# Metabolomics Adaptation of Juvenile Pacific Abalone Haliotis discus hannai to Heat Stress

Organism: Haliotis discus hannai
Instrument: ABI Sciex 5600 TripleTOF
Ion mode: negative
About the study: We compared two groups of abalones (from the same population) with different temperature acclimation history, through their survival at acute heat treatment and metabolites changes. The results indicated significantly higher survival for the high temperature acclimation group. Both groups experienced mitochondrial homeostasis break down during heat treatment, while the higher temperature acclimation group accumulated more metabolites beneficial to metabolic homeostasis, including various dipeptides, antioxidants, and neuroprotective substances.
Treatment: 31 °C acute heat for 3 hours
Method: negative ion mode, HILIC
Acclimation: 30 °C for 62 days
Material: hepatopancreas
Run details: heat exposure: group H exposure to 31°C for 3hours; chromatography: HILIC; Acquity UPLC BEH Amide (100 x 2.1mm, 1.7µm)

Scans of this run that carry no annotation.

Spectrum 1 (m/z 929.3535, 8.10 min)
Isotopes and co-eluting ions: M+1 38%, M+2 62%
mz;int %
61.9876;26
173.1012;26
369.1987;26
577.2152;26
665.2078;26
707.1649;26
708.1930;26
768.2645;100
869.2717;76
920.2861;50

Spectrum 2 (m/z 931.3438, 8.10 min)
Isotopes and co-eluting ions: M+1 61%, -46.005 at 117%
mz;int %
142.0460;52
173.1068;52
749.2161;100
767.2599;100
781.2744;100
811.1761;100
853.2454;100
871.2864;100
877.2117;100
913.2230;100

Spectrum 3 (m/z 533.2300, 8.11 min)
mz;int %
61.9898;50
62.9862;43
78.9189;43
80.9163;100
143.0795;43
173.1085;100
255.1123;100
369.1931;50
470.3025;100
497.2905;50

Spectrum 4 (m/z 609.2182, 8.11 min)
mz;int %
59.0146;43
140.0681;43
157.0016;100
255.1168;50
271.0685;50
331.0936;50
353.0720;100
385.1417;50
445.1874;50
467.1687;50

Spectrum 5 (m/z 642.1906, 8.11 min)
mz;int %
96.9626;86
133.0158;86
168.0266;86
173.1011;86
241.0212;86
247.1245;86
248.0754;86
446.1368;100
579.3608;100
598.2207;100

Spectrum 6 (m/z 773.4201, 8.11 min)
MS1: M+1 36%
mz;int %
157.0597;6
161.0527;6
224.0854;7
255.1100;7
283.0347;6
609.3013;100
627.3145;7
710.4682;7
725.3373;7
755.3519;21

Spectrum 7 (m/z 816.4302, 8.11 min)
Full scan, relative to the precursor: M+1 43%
mz;int %
124.0036;21
221.0664;21
274.1661;21
396.1236;21
430.1822;21
609.2632;25
652.2950;50
773.3870;100
798.3827;50
813.8154;25

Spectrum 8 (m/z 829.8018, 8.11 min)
mz;int %
161.0455;100
173.1048;50
342.1076;100
445.1252;50
505.1370;50
515.1096;50
666.2916;50
710.2285;100
750.2815;50
816.3872;100

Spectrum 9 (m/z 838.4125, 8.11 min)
mz;int %
215.0712;86
354.1951;86
369.1796;86
392.0701;86
443.1350;86
495.0711;86
674.2594;100
736.7589;100
808.7560;100
830.4040;100

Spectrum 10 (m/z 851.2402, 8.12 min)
mz;int %
78.9613;86
142.0475;86
173.1122;86
185.0179;86
344.0624;86
365.1781;86
409.0002;86
545.1822;100
731.1129;100
838.5922;100

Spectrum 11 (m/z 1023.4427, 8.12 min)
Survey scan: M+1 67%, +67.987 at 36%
mz;int %
503.1523;25
665.2328;25
707.1907;25
741.2553;25
827.2726;25
831.2668;25
843.1358;25
847.2622;25
861.2847;25
919.3480;100

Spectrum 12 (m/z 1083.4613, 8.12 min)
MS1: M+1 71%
mz;int %
665.2183;25
741.2476;25
827.2726;25
843.1236;25
861.3054;50
903.1642;25
903.3036;50
919.3395;100
1005.3478;50
1023.4163;75

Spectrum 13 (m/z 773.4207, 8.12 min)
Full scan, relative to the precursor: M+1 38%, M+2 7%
mz;int %
153.0264;7
533.2909;7
566.2875;7
577.2487;7
609.3048;100
616.0355;7
627.3145;14
710.5169;14
725.3486;14
755.3789;21

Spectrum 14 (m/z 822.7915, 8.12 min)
mz;int %
230.0954;9
255.1123;9
261.0474;9
378.8930;9
577.1811;10
609.2840;21
755.3596;21
770.9385;10
773.2189;10
773.3909;100

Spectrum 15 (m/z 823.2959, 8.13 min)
mz;int %
59.0179;86
175.0312;86
202.0636;86
323.2091;86
325.1929;86
326.0119;86
643.1321;100
679.2056;100
754.2130;100
763.1971;100

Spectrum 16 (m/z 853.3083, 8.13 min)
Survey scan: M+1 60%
mz;int %
173.0974;25
369.1634;25
665.1893;25
679.0775;25
775.2131;25
793.1776;25
793.2884;25
831.7409;25
835.2422;100
844.1890;25

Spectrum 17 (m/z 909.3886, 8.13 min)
mz;int %
113.0311;12
173.1085;12
465.1207;23
567.1472;23
665.1857;23
687.1801;74
729.1953;100
747.2206;35
789.2523;58
849.2513;47

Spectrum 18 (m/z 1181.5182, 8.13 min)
mz;int %
66.9123;86
173.1048;100
707.2169;86
747.2667;86
749.2156;86
789.1536;100
909.2137;100
1001.1592;100
1061.3223;100
1121.3199;100

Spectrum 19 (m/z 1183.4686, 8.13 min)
mz;int %
142.0492;86
173.1011;100
184.0615;86
387.0553;86
455.1670;86
466.1335;86
1063.2689;100
1075.2488;100
1092.9005;100
1181.4114;100

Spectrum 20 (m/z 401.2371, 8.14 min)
mz;int %
61.9931;100
71.0151;43
78.9638;43
87.0428;50
94.0308;100
101.0200;50
115.0390;43
116.0768;43
119.0358;43
221.0665;50

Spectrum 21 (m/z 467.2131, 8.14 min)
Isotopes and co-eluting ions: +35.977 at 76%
mz;int %
80.9201;86
94.0335;100
96.9585;100
103.0385;100
173.1048;100
211.0529;100
293.0419;100
293.1646;100
379.2104;100
449.3215;100

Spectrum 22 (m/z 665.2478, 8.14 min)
mz;int %
73.0282;18
89.0271;18
101.0228;35
161.0491;100
179.0570;35
323.1005;53
341.1077;89
383.1146;53
443.1410;35
545.1626;35

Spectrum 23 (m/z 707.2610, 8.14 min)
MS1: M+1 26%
mz;int %
72.9922;86
101.0242;86
113.0266;86
119.0419;86
161.0455;86
221.0560;100
255.0966;100
315.1052;100
383.1311;100
451.1852;100

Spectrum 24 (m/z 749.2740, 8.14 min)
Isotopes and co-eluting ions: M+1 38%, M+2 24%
mz;int %
101.0228;20
161.0366;40
173.1030;20
281.0876;20
297.1555;40
323.1005;40
341.1051;60
503.1618;40
545.1594;60
749.2697;100

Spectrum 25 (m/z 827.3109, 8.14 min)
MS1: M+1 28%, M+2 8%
mz;int %
161.0473;33
323.0980;69
341.1077;95
443.1351;40
503.1587;100
545.1626;36
587.1737;63
665.2112;65
707.2245;50
749.2273;22

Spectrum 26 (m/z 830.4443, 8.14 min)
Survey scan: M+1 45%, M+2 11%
mz;int %
161.0420;11
323.1005;17
341.1206;11
443.1262;11
503.1555;22
587.1771;17
665.2221;17
666.3099;100
749.2427;17
812.3970;28

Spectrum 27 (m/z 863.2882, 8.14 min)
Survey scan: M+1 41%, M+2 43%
mz;int %
173.1067;5
503.1618;25
545.1594;10
587.1907;10
665.2184;25
666.3244;10
707.2170;10
749.2273;20
827.2646;15
830.4042;100

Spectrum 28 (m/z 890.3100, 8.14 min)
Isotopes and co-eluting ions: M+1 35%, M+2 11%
mz;int %
61.9865;59
323.0904;33
341.0999;16
503.1587;100
587.1737;33
665.2148;100
707.2282;33
749.2196;41
767.2363;24
827.2849;33

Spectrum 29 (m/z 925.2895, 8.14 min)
mz;int %
503.1681;14
665.2076;42
703.1605;14
707.1983;14
745.1517;28
749.2273;14
805.1912;28
827.2525;14
865.2156;28
890.2538;100

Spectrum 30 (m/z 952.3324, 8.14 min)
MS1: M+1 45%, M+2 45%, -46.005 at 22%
mz;int %
124.0083;100
161.0598;43
173.1307;50
179.0589;43
362.1071;43
841.7328;50
842.2548;50
892.1878;50
892.3977;100
925.3104;50
